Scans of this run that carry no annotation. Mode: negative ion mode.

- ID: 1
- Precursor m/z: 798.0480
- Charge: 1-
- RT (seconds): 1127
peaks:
59.013   15
141.017   100
142.020   25
223.020   7

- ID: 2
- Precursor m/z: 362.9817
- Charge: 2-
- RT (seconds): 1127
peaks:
59.013   7
78.959   8
116.973   100
141.017   8

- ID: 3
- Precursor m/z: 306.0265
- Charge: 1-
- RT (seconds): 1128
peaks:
59.013   100
60.017   33
141.017   39
142.020   39

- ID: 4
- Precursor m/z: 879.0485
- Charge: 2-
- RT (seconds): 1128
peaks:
141.017   100
223.020   12
305.023   4
386.943   5

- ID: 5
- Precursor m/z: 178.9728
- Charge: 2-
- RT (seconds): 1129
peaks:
78.959   22
96.970   100

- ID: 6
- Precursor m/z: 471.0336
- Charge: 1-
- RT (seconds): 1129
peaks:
59.013   55
60.017   5
61.018   8
141.017   100
142.020   20
143.021   41

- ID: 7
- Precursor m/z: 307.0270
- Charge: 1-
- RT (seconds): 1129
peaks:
59.013   100
60.017   10
61.018   32
141.017   37
142.020   8
143.021   31

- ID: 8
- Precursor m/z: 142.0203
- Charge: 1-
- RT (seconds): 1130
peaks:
59.013   100
60.017   98

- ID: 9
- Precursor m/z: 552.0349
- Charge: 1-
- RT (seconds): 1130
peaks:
59.013   28
60.017   5
141.017   100
142.020   39

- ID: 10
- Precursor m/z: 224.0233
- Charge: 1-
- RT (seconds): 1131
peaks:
59.013   100
60.017   51
141.017   11
142.020   26

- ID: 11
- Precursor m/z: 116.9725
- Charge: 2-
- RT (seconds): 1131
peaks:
59.013   100
73.029   48
91.633   10
99.009   9
116.973   12

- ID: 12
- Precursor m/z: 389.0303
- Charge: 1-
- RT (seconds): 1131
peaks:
59.013   81
60.017   8
61.018   18
141.017   100
142.020   20
143.021   54

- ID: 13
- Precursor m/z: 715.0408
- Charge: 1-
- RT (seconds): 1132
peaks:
59.013   15
141.017   100
223.020   6

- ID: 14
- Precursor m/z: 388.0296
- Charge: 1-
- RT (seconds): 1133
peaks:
59.013   78
60.017   20
141.017   100
142.020   67

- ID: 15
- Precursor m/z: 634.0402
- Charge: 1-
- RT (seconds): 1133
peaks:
59.013   23
141.017   100
142.020   32
223.020   3

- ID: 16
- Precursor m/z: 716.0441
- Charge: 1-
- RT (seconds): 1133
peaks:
59.013   17
141.017   100
142.020   29
223.020   5

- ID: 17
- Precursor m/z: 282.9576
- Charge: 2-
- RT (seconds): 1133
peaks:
59.013   40
78.959   100
118.970   5
141.017   4
200.955   75

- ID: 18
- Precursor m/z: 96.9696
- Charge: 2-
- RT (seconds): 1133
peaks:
78.959   100
96.970   22

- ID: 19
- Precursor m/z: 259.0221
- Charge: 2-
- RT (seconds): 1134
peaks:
78.959   35
96.970   100
138.980   7

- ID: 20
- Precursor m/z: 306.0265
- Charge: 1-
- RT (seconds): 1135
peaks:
59.013   100
60.017   33
141.017   41
142.020   39
143.046   3

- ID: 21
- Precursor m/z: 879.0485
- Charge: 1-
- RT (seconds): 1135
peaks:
141.017   100
223.020   12
305.023   4
386.943   5

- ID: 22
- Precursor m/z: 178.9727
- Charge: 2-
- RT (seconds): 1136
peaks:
78.959   21
96.970   100

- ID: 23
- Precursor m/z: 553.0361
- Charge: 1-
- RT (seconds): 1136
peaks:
59.013   28
61.018   4
141.017   100
142.020   19
143.021   29

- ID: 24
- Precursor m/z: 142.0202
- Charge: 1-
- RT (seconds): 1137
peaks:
59.013   100
60.017   100

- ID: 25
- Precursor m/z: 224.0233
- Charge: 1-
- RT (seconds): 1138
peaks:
59.013   100
60.017   50
141.017   13
142.020   25

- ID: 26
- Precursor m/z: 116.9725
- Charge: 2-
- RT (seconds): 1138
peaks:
59.013   100
71.050   4
73.029   55
91.634   7
116.973   16

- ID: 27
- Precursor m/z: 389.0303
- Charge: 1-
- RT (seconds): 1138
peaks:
59.013   91
60.017   9
61.018   17
100.040   4
141.017   100
142.020   21
143.021   55

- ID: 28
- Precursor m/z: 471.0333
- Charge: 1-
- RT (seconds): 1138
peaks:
59.013   51
60.017   4
61.018   8
141.017   100
142.020   19
143.021   38

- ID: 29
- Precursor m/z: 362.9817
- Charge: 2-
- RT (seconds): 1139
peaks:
59.013   7
78.959   6
116.973   100
141.017   8

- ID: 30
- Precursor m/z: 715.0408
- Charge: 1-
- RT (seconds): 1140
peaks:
59.013   15
141.017   100
223.020   6

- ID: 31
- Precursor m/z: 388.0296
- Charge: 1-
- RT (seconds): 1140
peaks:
59.013   80
60.017   19
141.017   100
142.020   65

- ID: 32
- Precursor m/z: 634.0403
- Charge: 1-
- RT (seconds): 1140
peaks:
59.013   24
60.017   3
141.017   100
142.020   33

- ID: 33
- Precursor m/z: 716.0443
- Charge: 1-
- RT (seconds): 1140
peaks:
59.013   16
141.017   100
142.020   29
223.020   5

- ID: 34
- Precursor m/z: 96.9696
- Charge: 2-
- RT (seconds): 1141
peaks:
78.959   100
96.970   23

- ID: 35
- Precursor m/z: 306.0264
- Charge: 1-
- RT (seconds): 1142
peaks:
59.013   100
60.017   31
141.017   37
142.020   40
143.046   5

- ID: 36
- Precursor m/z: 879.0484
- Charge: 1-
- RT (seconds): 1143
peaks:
141.017   100
223.020   12
305.023   3
386.943   5

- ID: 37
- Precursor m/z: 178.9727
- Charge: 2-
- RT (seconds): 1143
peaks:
78.959   22
96.970   100

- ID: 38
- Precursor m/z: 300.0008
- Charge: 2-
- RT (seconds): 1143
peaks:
59.013   4
71.013   4
78.959   100
85.029   6
96.970   14
111.020   73
113.025   6
180.908   7
192.991   4
198.918   25
211.001   4
214.973   4
240.928   6
244.094   4
252.928   4
276.973   7
294.984   6
302.006   8
312.950   32
345.011   6
381.972   10

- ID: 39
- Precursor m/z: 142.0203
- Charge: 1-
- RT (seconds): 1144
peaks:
59.013   99
60.017   100

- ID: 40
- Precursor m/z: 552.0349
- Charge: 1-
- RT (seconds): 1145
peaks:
59.013   28
60.017   4
141.017   100
142.020   38

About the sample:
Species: Mus musculus
Instrument: Thermo Exactive Plus Orbitrap
Treatment: LPS
Genotype: wild type
Method: HILIC, negative mode
Material: bone marrow-derived macrophages
Time: 9 h
Run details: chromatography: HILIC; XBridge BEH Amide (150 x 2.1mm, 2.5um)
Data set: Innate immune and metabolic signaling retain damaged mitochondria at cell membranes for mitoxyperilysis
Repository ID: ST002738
